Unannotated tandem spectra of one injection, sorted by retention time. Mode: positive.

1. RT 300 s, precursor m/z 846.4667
[133.085] 377, [155.070] 786, [173.081] 999, [217.106] 648, [261.136] 499, [361.113] 422, [433.205] 525, [477.232] 798, [521.257] 508, [846.469] 897

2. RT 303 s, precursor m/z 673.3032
[149.071] 8, [173.082] 11, [187.094] 5, [217.104] 9, [257.097] 5, [311.151] 7, [439.197] 9, [457.205] 9, [545.265] 7, [673.303] 999

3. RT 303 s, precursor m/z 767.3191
[202.101] 18, [248.125] 18, [276.176] 18, [392.161] 24, [513.116] 21, [519.195] 20, [555.143] 19, [763.360] 19, [764.374] 25, [767.320] 999

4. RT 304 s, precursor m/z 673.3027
[103.075] 20, [147.102] 17, [149.069] 20, [155.066] 12, [173.081] 14, [473.195] 18, [527.242] 13, [585.266] 13, [622.036] 12, [673.302] 999

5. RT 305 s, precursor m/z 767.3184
[103.075] 25, [147.101] 31, [177.109] 23, [371.227] 18, [487.220] 33, [580.846] 14, [661.251] 24, [764.361] 15, [765.354] 21, [767.319] 999

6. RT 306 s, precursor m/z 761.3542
[103.078] 26, [133.084] 33, [143.070] 23, [147.103] 29, [155.070] 22, [217.107] 33, [219.079] 27, [279.175] 19, [759.379] 41, [761.354] 999

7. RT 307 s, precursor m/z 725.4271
[103.073] 52, [125.024] 50, [133.089] 57, [134.095] 56, [159.120] 56, [361.113] 50, [382.983] 53, [398.903] 50, [451.239] 56, [725.427] 999

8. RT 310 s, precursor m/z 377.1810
[111.045] 638, [115.076] 274, [143.071] 304, [145.019] 188, [155.072] 975, [173.081] 999, [187.097] 543, [217.108] 184, [219.079] 167, [273.064] 349

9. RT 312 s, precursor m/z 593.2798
[111.044] 389, [115.076] 143, [143.071] 218, [155.071] 999, [173.081] 766, [187.097] 741, [217.108] 657, [389.181] 122, [403.196] 178, [433.205] 216

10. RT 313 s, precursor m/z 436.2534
[111.045] 549, [115.076] 261, [155.069] 999, [173.082] 477, [187.097] 412, [188.103] 202, [217.105] 307, [273.062] 166, [345.157] 208, [417.210] 158

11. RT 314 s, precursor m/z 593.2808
[111.045] 409, [115.076] 144, [143.071] 321, [155.071] 999, [173.082] 768, [187.097] 899, [217.108] 697, [389.181] 122, [403.196] 185, [433.206] 200

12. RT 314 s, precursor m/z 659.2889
[155.073] 18, [257.098] 16, [360.144] 95, [361.144] 21, [399.163] 46, [425.177] 36, [426.180] 12, [429.172] 11, [473.198] 14, [659.289] 999

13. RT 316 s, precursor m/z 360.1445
[111.044] 253, [145.018] 494, [155.071] 601, [163.028] 627, [181.063] 334, [251.081] 999, [252.092] 269, [255.054] 390, [273.065] 919, [291.075] 327

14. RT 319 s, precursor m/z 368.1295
[111.045] 416, [115.075] 315, [143.093] 259, [155.070] 545, [172.097] 353, [179.000] 999, [189.048] 271, [267.051] 380, [271.029] 423, [289.034] 530

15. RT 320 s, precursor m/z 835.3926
[103.079] 44, [125.050] 24, [155.073] 25, [156.067] 27, [187.100] 47, [303.052] 29, [361.116] 28, [605.027] 23, [703.314] 50, [835.393] 999

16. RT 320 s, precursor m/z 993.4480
[116.082] 64, [155.071] 87, [187.098] 90, [239.089] 89, [262.133] 96, [433.208] 61, [583.216] 59, [923.455] 65, [990.588] 85, [993.444] 999

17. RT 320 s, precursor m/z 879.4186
[155.071] 31, [173.078] 23, [174.077] 23, [187.091] 22, [217.110] 42, [261.131] 33, [404.204] 24, [433.213] 34, [876.478] 21, [879.419] 999

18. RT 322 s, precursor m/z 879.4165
[217.110] 72, [262.132] 74, [418.491] 56, [433.204] 71, [554.567] 69, [587.926] 49, [735.290] 178, [736.305] 92, [762.957] 51, [879.412] 999

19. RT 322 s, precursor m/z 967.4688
[173.083] 38, [177.116] 41, [187.103] 49, [217.107] 34, [433.210] 29, [478.243] 36, [551.243] 34, [735.295] 46, [736.287] 34, [967.469] 999

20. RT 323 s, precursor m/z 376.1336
[111.043] 303, [145.018] 999, [155.071] 834, [163.026] 323, [213.065] 343, [219.077] 843, [251.080] 908, [252.088] 285, [255.054] 500, [273.064] 593

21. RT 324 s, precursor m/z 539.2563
[83.048] 121, [115.078] 187, [133.089] 140, [155.072] 615, [187.098] 217, [217.107] 163, [261.143] 133, [302.130] 116, [426.217] 133, [539.251] 999

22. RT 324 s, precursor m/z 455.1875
[155.070] 41, [187.105] 41, [239.089] 999, [240.091] 177, [241.097] 46, [455.187] 562

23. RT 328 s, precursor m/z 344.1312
[111.045] 137, [145.017] 430, [155.071] 999, [163.029] 334, [181.064] 114, [251.081] 734, [273.065] 401, [291.076] 162, [322.116] 109, [344.130] 243

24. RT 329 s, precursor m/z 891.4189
[155.071] 9, [156.076] 8, [173.083] 7, [217.108] 13, [433.204] 6, [649.306] 6, [870.432] 8, [871.443] 13, [887.466] 10, [891.419] 999

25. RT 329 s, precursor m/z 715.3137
[155.070] 12, [173.081] 7, [344.129] 25, [388.158] 6, [715.314] 999

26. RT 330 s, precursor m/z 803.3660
[155.069] 7, [361.115] 8, [476.211] 23, [476.708] 12, [671.285] 10, [707.247] 7, [783.388] 8, [801.241] 10, [801.343] 14, [803.367] 999

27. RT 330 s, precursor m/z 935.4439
[155.071] 22, [173.082] 10, [217.107] 17, [218.109] 8, [261.135] 8, [914.467] 13, [915.470] 8, [931.493] 9, [932.494] 11, [935.445] 999

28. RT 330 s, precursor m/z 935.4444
[133.087] 7, [155.071] 22, [173.080] 14, [217.107] 15, [261.135] 9, [671.290] 8, [914.465] 9, [931.490] 10, [932.494] 8, [935.445] 999

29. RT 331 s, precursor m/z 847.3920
[155.071] 25, [217.103] 13, [273.062] 15, [433.200] 19, [704.906] 10, [715.312] 10, [839.650] 10, [844.434] 13, [845.461] 13, [847.391] 999

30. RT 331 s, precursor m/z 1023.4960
[155.069] 46, [173.081] 23, [217.107] 27, [261.136] 17, [262.139] 15, [433.208] 15, [1002.521] 16, [1019.544] 34, [1020.547] 16, [1023.496] 999

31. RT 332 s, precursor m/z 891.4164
[115.077] 37, [155.072] 61, [217.107] 48, [255.135] 46, [365.166] 32, [889.402] 744, [891.416] 999

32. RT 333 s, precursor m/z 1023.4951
[155.071] 95, [173.081] 68, [177.115] 48, [217.108] 33, [218.110] 34, [261.135] 35, [936.466] 34, [1002.517] 32, [1003.514] 53, [1023.497] 999

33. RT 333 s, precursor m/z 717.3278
[209.068] 39, [255.117] 41, [316.155] 41, [364.983] 40, [465.159] 44, [529.893] 39, [575.526] 51, [588.654] 40, [715.315] 668, [717.327] 999

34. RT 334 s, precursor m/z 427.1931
[111.043] 82, [121.065] 80, [130.087] 86, [133.065] 140, [155.071] 152, [163.030] 110, [172.096] 100, [212.086] 92, [239.093] 94, [427.195] 999

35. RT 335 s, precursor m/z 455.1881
[163.034] 50, [172.095] 53, [173.078] 57, [239.089] 999, [240.092] 102, [273.063] 67, [325.158] 50, [331.221] 69, [453.187] 233, [455.187] 637

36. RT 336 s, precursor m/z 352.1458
[145.016] 490, [155.071] 787, [163.029] 481, [181.065] 695, [185.015] 442, [230.141] 488, [239.088] 456, [255.055] 714, [273.064] 999, [291.077] 612

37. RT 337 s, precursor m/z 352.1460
[111.045] 364, [145.016] 748, [163.028] 469, [181.063] 225, [239.087] 447, [251.080] 924, [255.055] 422, [273.064] 999, [291.074] 397, [352.149] 486

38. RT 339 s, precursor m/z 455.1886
[87.052] 65, [172.094] 227, [239.089] 999, [240.092] 118, [291.044] 63, [362.950] 56, [404.038] 57, [452.270] 90, [453.283] 64, [455.189] 853

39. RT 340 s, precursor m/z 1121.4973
[155.072] 12, [217.109] 10, [433.204] 10, [434.210] 11, [569.732] 6, [649.299] 7, [650.310] 11, [651.314] 7, [778.351] 6, [1121.497] 999

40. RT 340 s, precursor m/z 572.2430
[111.044] 167, [155.071] 433, [173.082] 308, [217.108] 183, [251.081] 175, [273.065] 162, [291.075] 78, [361.116] 146, [489.163] 81, [572.242] 999

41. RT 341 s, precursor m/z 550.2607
[111.044] 281, [155.071] 999, [156.074] 130, [173.082] 825, [208.102] 207, [217.107] 500, [261.133] 180, [316.151] 70, [389.179] 121, [433.207] 179

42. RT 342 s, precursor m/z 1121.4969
[155.073] 20, [173.082] 15, [217.107] 24, [261.137] 20, [390.172] 14, [433.203] 19, [434.209] 19, [649.309] 17, [650.304] 14, [1121.496] 999

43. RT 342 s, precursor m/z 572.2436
[111.045] 204, [155.071] 874, [156.075] 214, [173.081] 633, [217.108] 445, [219.074] 159, [251.080] 369, [273.067] 275, [430.172] 187, [572.242] 999

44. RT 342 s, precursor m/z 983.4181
[94.069] 11, [156.076] 15, [480.973] 10, [501.230] 11, [513.077] 13, [911.244] 13, [979.457] 15, [979.509] 10, [981.494] 17, [983.418] 999

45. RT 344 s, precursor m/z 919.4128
[468.193] 8, [919.416] 999

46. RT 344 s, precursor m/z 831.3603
[155.071] 17, [187.098] 7, [188.108] 5, [601.234] 5, [831.360] 999

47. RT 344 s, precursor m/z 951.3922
[289.045] 130, [303.051] 321, [377.088] 463, [490.190] 120, [500.199] 335, [500.698] 274, [519.156] 261, [593.184] 149, [853.341] 110, [951.391] 999

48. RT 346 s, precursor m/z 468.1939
[111.044] 364, [145.018] 198, [155.071] 999, [163.028] 226, [187.097] 390, [251.081] 874, [273.065] 675, [291.076] 290, [361.117] 377, [468.194] 837

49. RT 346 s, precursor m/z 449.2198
[111.045] 417, [115.076] 95, [155.071] 999, [156.074] 92, [173.081] 447, [187.097] 185, [208.102] 181, [217.108] 364, [261.133] 102, [433.206] 113

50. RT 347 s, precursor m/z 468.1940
[111.044] 395, [145.017] 232, [155.071] 999, [173.080] 225, [187.097] 389, [251.080] 664, [273.065] 737, [291.075] 271, [361.116] 372, [468.194] 641

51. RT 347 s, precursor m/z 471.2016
[111.044] 423, [155.071] 999, [187.097] 257, [251.081] 520, [273.063] 452, [291.074] 258, [361.116] 358, [468.192] 530, [468.694] 219, [471.202] 348

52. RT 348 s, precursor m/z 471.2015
[111.044] 377, [155.070] 999, [163.028] 309, [187.096] 359, [251.080] 772, [273.065] 671, [291.077] 299, [361.119] 305, [468.192] 387, [471.200] 471

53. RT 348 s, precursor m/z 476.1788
[111.044] 467, [155.071] 784, [160.989] 357, [173.079] 390, [179.000] 486, [249.113] 405, [271.024] 534, [289.037] 440, [377.090] 999, [378.093] 292

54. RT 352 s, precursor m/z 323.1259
[111.044] 314, [145.017] 553, [155.069] 999, [163.029] 574, [167.000] 316, [199.029] 408, [217.038] 553, [235.051] 403, [255.055] 649, [273.063] 655

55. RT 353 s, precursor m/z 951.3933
[155.068] 9, [217.108] 7, [437.194] 10, [484.178] 11, [484.687] 7, [602.087] 6, [612.036] 6, [629.268] 8, [630.292] 6, [951.393] 999

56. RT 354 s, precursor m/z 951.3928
[83.084] 10, [199.094] 9, [239.085] 10, [433.205] 13, [437.192] 14, [587.015] 9, [824.070] 8, [841.206] 8, [919.391] 10, [951.392] 999

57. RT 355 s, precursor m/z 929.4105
[155.071] 705, [173.081] 352, [217.108] 999, [219.076] 576, [261.132] 286, [281.113] 489, [433.206] 955, [435.183] 235, [649.301] 442, [929.407] 487

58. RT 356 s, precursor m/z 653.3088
[111.045] 92, [155.070] 428, [156.074] 70, [173.081] 125, [208.102] 116, [217.108] 103, [437.193] 79, [642.310] 148, [642.813] 62, [653.306] 999

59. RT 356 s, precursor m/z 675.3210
[155.071] 537, [156.074] 88, [173.082] 116, [208.104] 96, [217.108] 147, [261.130] 85, [664.329] 87, [664.831] 77, [672.812] 79, [675.319] 999

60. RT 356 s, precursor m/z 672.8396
[111.043] 231, [155.071] 999, [173.083] 341, [208.102] 252, [217.107] 212, [448.234] 192, [448.736] 163, [664.326] 243, [664.828] 173, [671.289] 361

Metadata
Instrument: maXis
Method: C18 reversed phase, positive mode, LC-MS/MS, maXis Impact
Run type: blank
Dataset: Swab background analysis of catchall buccal swabs
Tags: Swab background
MassIVE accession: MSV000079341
